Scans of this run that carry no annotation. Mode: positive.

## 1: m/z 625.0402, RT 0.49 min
331.9533 1
393.9698 2
413.9772 1
415.9731 2
455.9875 2
475.9944 2
477.9891 4
540.0061 11
541.0093 1
558.0170 4
622.0288 100
623.0317 19

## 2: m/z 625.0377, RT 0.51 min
331.9536 1
351.9606 1
393.9706 2
413.9774 1
415.9709 1
455.9873 2
475.9923 2
477.9893 4
540.0063 11
541.0077 2
558.0159 4
622.0291 100
623.0320 18

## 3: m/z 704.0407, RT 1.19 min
582.0189 8
602.0168 12
644.0096 100
645.0114 16
646.0212 5

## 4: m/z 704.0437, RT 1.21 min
582.0128 6
602.0243 12
603.0303 5
644.0089 100
645.0137 18
685.9926 6

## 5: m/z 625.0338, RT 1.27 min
331.9521 1
351.9608 1
393.9697 2
413.9757 2
415.9723 2
455.9877 2
475.9922 2
477.9887 5
540.0052 12
541.0094 2
558.0168 3
622.0289 100
623.0320 18

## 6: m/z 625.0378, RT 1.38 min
331.9523 1
393.9699 3
413.9769 1
415.9709 1
455.9881 2
475.9950 3
477.9889 5
540.0060 12
541.0075 2
558.0162 4
622.0282 100
623.0312 18

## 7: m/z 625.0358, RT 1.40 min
331.9518 1
393.9695 2
413.9764 2
415.9709 2
455.9881 2
475.9936 2
477.9899 4
540.0063 11
541.0108 2
558.0172 3
622.0287 100
623.0319 18

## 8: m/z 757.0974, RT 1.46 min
136.0728 19
140.0695 3
644.0101 100
645.0143 16
646.0180 2

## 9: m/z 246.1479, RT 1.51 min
84.9566 2
96.0786 6
114.0884 5
133.0642 15
135.0604 1
136.0718 100
137.0744 2
142.0691 21
151.0737 45
152.0368 16
153.0403 2
154.0851 3
160.0787 14
170.0483 19
188.0584 14
190.1138 1
206.0704 4
216.0512 1

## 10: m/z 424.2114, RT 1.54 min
84.9574 4
152.0373 3
170.0469 7
188.0589 3
198.0427 100
199.0459 9
200.0440 1
216.0536 79
217.0564 8
234.0640 20
235.0674 2
265.1201 5
283.1310 5
301.1449 2
311.1271 29
312.1291 5
329.1377 10
330.1404 2

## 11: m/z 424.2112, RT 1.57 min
84.9590 4
152.0379 4
170.0471 7
188.0595 4
198.0426 100
199.0452 8
200.0462 3
216.0527 87
217.0576 5
234.0638 24
235.0673 2
265.1214 8
283.1328 9
301.1459 4
311.1271 37
312.1298 5
329.1375 9
330.1436 2

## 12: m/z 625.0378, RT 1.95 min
331.9516 1
393.9702 3
413.9761 2
415.9722 2
455.9880 2
475.9943 2
477.9892 5
540.0057 11
541.0080 2
558.0167 3
622.0288 100
623.0317 18

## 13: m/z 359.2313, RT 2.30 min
100.1129 3
209.1626 7
211.1054 4
228.1396 3
237.1418 22
246.1482 100
247.1525 4
249.1566 71
250.1577 5
265.1195 27
266.1252 7
283.1307 23
284.1380 3
301.0964 3
301.1439 13
302.1511 5
311.1263 10
312.1348 3

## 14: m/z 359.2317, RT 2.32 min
100.1104 6
134.9394 3
202.1042 4
209.1654 7
228.1388 6
237.1423 18
246.1472 100
247.1497 6
249.1559 84
265.1193 30
283.1305 21
284.1332 6
301.1016 5
301.1420 22
311.1261 7
312.1299 3
329.1362 9

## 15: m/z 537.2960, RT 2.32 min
249.1553 11
265.1180 13
266.1256 3
283.1317 13
301.1437 10
311.1273 100
312.1297 15
329.1374 34
330.1407 10
331.1312 2
352.1521 2
491.2928 8
492.2920 4

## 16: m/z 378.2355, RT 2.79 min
84.9597 5
378.2352 100

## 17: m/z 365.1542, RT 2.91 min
183.0733 11
189.0405 15
207.0514 7
233.0682 21
251.0801 6
277.0924 12
305.1556 57
306.1654 6
321.1204 9
322.1201 7
337.2094 5
363.1619 100
365.1553 56

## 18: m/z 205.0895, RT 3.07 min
82.9798 5
100.9898 61
104.0297 10
113.0351 5
115.0056 5
117.0368 17
118.9996 13
124.9882 10
139.0492 34
143.0009 13
145.0158 100
161.0638 40
163.0256 44
171.0329 7
181.0379 7
183.0773 15
187.0272 5
189.0426 58

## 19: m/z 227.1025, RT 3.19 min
100.9902 46
117.0399 6
118.9993 10
124.9885 7
126.0425 17
139.0503 40
143.0004 10
145.0161 100
148.0546 6
161.0637 44
163.0270 46
181.0387 12
183.0771 24
189.0421 70
205.0896 18
207.0519 43
208.0564 6
227.1034 7

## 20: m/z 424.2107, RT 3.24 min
188.0659 2
254.1444 2
276.1379 2
294.1509 12
295.1540 3
312.1607 4
330.1638 2
360.1966 13
361.2004 5
378.2052 100
379.2065 24
380.2013 3
396.2143 33
397.2168 9
398.2191 2
424.2119 11

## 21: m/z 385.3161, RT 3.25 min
100.1085 6
114.0894 6
117.1358 5
157.0940 5
196.1657 27
209.1637 9
210.1490 8
213.1946 62
214.2009 7
226.1876 6
322.2487 66
323.2528 5
324.2575 7
340.2577 100
341.2622 15

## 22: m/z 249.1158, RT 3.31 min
100.9902 37
119.0007 17
139.0508 21
145.0152 84
152.0555 11
161.0642 40
163.0266 39
174.0689 10
181.0370 10
183.0761 35
189.0419 100
190.0449 13
205.0898 37
207.0517 50
227.1024 60
233.0679 88
234.0707 10
249.1153 48

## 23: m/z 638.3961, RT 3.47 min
89.0595 71
101.0607 48
133.0835 95
475.3215 61
491.2906 100
527.2713 75
562.0242 45
565.2156 55
569.3167 43
602.0205 100

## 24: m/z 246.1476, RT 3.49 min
96.0793 7
142.0699 5
158.0887 4
160.0858 4
176.1000 6
188.1179 5
192.1198 5
197.1228 6
201.1260 22
207.1138 4
210.1315 14
215.1341 10
219.1319 8
224.1376 17
228.1365 42
237.1420 100
238.1445 4
246.1475 57

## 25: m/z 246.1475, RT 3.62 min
109.0749 4
148.0052 7
165.0319 9
166.0168 7
174.1020 9
183.1085 9
184.0277 5
187.0984 6
192.1164 5
201.1255 12
210.1317 8
215.1328 8
219.1313 17
224.1388 10
228.1368 79
237.1420 100
238.1440 4
246.1469 46

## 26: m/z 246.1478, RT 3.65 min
109.0751 8
142.0700 10
148.0074 10
166.0145 8
174.1038 11
178.0935 8
183.0442 10
183.1065 10
201.0547 8
201.1272 23
210.1275 12
215.1321 9
219.1323 34
224.1373 12
228.1375 81
229.1390 8
237.1417 100
246.1461 48

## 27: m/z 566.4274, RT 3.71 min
114.0902 12
209.1637 16
226.1905 6
227.1751 3
228.1585 11
322.2484 18
323.2500 4
339.2751 7
340.2626 3
341.2436 7
435.3329 18
436.3348 5
452.3593 3
453.3444 7
548.4169 47
549.4197 17
550.4219 3
566.4273 100

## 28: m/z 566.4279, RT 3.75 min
114.0901 14
209.1632 19
226.1909 7
227.1787 3
228.1589 12
321.2633 3
322.2475 19
323.2493 5
339.2747 8
340.2614 3
341.2442 7
435.3334 20
436.3353 5
452.3601 4
453.3427 9
548.4160 50
549.4197 17
566.4271 100

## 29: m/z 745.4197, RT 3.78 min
89.0599 1
133.0838 1
725.4427 1
743.4081 1
745.4196 100

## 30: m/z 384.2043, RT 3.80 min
89.0588 38
133.0849 26
381.1926 19
384.2019 100

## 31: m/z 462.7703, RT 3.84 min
89.0588 100
133.0828 52
393.2142 36
437.2494 45
440.2237 62
449.2296 46

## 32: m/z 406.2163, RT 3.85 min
89.0592 12
114.0900 6
133.0859 10
177.1112 9
233.0656 7
260.9826 5
403.7090 15
404.2086 7
406.2159 100

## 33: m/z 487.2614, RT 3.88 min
101.0585 3
133.0866 6
189.0384 3
305.1558 4
349.1803 8
350.1875 3
362.1881 4
393.2062 5
394.2072 2
437.2334 5
462.2449 3
481.2634 3
484.2512 26
484.7571 9
485.2531 3
487.2602 100

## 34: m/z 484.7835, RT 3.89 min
133.0865 86
261.1268 80
321.1244 57
338.9222 55
361.1786 57
437.2355 100
449.2411 61
481.2625 90

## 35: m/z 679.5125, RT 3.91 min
114.0899 5
209.1635 8
228.1578 5
322.2477 10
323.2513 2
339.2755 3
341.2417 5
435.3322 5
436.3415 2
452.3617 2
454.3315 3
548.4143 7
549.4194 2
566.4314 4
661.5024 35
662.5034 13
663.5122 3
679.5128 100

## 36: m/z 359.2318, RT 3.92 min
96.0809 10
97.0829 5
114.0885 6
195.1134 5
228.1400 4
237.1419 19
262.1689 5
285.1749 5
293.6849 34
294.1870 13
350.2298 17
350.7304 8
359.2309 100

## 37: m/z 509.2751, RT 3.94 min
177.1107 8
447.2415 5
481.2546 5
484.2517 5
493.2604 8
506.7710 22
507.2695 7
509.2724 100

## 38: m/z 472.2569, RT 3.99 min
133.0838 5
469.2484 12
469.7429 4
472.2562 100

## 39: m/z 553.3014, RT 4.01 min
89.0575 3
133.0877 6
437.2411 3
481.2599 7
550.2963 8
550.7892 4
551.3007 6
553.3007 100

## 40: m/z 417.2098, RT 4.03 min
237.1468 9
293.6837 42
294.1870 19
324.1723 9
350.2304 16
359.2299 13
369.2017 18
369.6997 10
378.2051 15
378.7058 10
387.2104 14
387.7158 11
397.1870 11
406.7708 33
407.2696 10
408.7779 10
417.2073 100

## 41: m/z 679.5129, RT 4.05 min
100.1099 2
209.1637 10
210.1493 9
228.1587 2
309.2563 2
326.2800 4
336.2258 7
337.2148 2
343.3042 2
435.3333 5
436.3163 2
452.3646 3
453.3433 2
552.4472 4
562.3972 2
661.5026 18
662.5096 6
679.5126 100

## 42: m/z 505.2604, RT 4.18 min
281.0587 4
505.2627 100

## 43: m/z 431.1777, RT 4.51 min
124.9366 13
142.9465 1
185.1139 4
287.0616 13
288.0667 1
425.1602 2
429.1530 1
431.1774 100

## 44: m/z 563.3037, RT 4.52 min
299.0582 4
425.1621 44
426.1658 15
431.1777 28
432.1828 5
467.1532 11
493.1421 7
563.3035 100

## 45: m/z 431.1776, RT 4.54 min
124.9361 15
185.1136 4
186.1180 1
287.0622 13
288.0649 1
425.1611 1
429.1521 1
431.1774 100

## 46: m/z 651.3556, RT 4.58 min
201.1287 1
215.1261 1
651.3576 100

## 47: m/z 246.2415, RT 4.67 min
88.0743 6
106.0843 7
158.9243 4
202.2204 7
228.2310 18
229.2350 3
244.1996 4
246.2425 100

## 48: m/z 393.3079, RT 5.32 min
95.0856 9
123.1143 7
147.1172 6
266.2468 100
267.2505 25
268.2501 8
357.2898 10
375.2997 70
376.2959 10
377.3064 6
393.3109 66

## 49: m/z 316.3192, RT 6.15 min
70.0626 2
88.0742 12
106.0848 24
178.8885 3
316.3201 100

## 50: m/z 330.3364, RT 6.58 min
106.0848 13
268.2943 6
312.3266 16
313.3302 4
330.3365 100

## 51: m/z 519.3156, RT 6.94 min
227.1998 29
228.2007 8
516.8057 8
519.3122 100

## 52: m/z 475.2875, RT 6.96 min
89.0624 4
146.0198 3
174.0702 5
218.0982 9
227.1993 48
228.2023 15
472.2801 5
472.7832 8
475.2870 100

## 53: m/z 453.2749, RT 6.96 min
89.0583 5
95.0861 7
177.1087 4
196.0837 7
227.1987 60
228.2048 12
450.2702 4
453.2741 100

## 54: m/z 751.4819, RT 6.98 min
227.1992 1
228.2039 1
751.4825 100

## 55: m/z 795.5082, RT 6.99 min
227.2003 1
228.2021 1
795.5084 100

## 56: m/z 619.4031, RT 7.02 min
227.1992 1
393.9698 1
455.9874 1
475.9943 1
477.9883 1
540.0049 3
558.0151 1
619.4029 100

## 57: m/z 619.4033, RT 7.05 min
125.9886 2
269.9390 2
287.9445 2
289.9437 2
331.9535 3
351.9597 4
353.9539 2
393.9696 7
413.9772 5
415.9721 5
455.9876 8
457.9823 2
475.9933 9
477.9887 14
540.0061 42
541.0082 3
558.0153 12
619.4030 100

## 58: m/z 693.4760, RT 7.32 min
437.1864 4
693.4775 100

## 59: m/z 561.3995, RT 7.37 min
561.3981 100

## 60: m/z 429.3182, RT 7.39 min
311.2941 19
312.2976 3
313.2987 1
371.1731 1
429.3184 100

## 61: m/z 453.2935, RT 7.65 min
289.1597 6
333.1803 6
453.2921 100

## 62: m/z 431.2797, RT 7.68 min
431.2805 100
431.7787 28

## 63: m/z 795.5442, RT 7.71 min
795.3934 1
795.5445 100

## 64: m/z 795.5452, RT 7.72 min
795.5446 100

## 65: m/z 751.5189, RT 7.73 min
751.5186 100
751.6640 1

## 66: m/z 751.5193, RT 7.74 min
354.0804 1
437.1896 1
751.5195 100

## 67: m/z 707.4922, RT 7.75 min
707.3820 1
707.4933 100

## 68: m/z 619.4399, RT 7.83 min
125.9901 1
269.9346 2
289.9420 2
331.9535 3
351.9592 3
373.9635 2
393.9689 6
413.9751 4
415.9723 4
455.9872 6
457.9844 2
475.9938 8
477.9890 13
478.9859 1
540.0056 33
541.0099 3
558.0154 12
619.4394 100

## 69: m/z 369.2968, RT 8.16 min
80.9473 5
138.9042 7
369.2958 100

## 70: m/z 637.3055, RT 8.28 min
133.0949 4
147.1143 10
148.1178 5
239.0461 10
337.0235 44
393.0850 49
394.0883 12
469.1168 17
525.1813 57
526.1807 16
581.2426 100
582.2445 42
583.2506 5
637.3054 28

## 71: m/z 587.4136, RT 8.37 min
354.0779 5
558.0167 5
587.4126 100

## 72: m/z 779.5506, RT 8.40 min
309.2792 2
779.5504 100

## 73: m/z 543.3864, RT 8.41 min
256.2646 15
283.2629 12
311.2970 9
358.0732 5
540.5371 18
543.3875 100

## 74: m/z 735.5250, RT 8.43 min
354.0790 1
379.3185 1
401.3033 1
735.5236 100

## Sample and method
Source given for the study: Marine Sediment
Mass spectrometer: impact
Study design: Marine reef sediment samples were extracted with methanol and profiled by untargeted LC-MS/MS for a molecular networking survey. No experimental treatment groups are defined; samples are environmental sediments with solvent blanks and standard mixes.
Extract: 50% methanol
Method: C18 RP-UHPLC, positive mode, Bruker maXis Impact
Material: marine reef sediment
Title: SEED Sediment Samples Dec 2018
Keywords: Marine Sediment, Reef, Soil
